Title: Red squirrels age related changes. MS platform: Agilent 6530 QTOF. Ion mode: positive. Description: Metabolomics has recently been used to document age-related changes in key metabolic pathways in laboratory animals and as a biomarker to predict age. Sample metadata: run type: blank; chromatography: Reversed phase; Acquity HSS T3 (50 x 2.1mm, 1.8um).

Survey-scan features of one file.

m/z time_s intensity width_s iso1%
414.743 340 1.8e4 4 49
243.138 341 3.7e3 6 -
318.195 343 4.1e3 6 -
118.087 343 3.9e3 472 -
315.865 346 7.1e3 4 56
413.145 346 4.9e3 12 21
312.142 348 4.5e3 4 51
459.725 348 4.5e3 5 47
351.686 349 8.8e3 7 43
333.117 356 4.2e3 5 -
610.615 358 4.0e3 4 87
560.744 358 1.4e4 6 54
457.573 358 4.1e3 4 55
601.332 360 4.0e3 4 29
217.071 360 9.5e3 5 9
138.067 360 3.2e3 5 -
279.042 361 4.5e3 5 -
158.047 361 3.9e3 6 -
319.138 361 6.3e3 5 -
292.076 362 4.4e3 4 -
500.267 367 1.9e4 4 81
375.703 367 1.3e4 4 -
243.135 367 3.5e3 5 -
375.453 367 1.6e4 4 41
300.203 367 6.4e3 5 17
323.699 367 3.9e3 4 40
161.067 367 3.8e3 5 -
283.176 368 1.4e4 5 17
183.078 369 3.3e3 6 -
378.209 369 1.3e4 8 45
352.697 374 4.0e3 4 35
126.980 374 3.1e3 20 -
472.279 375 4.0e3 4 24
559.309 377 5.4e3 4 36
407.194 378 1.3e4 5 23
263.140 379 1.4e4 5 18
391.712 379 4.5e3 5 42
126.977 379 3.2e3 5 -
415.199 381 6.0e3 4 57
196.063 382 1.1e4 6 -
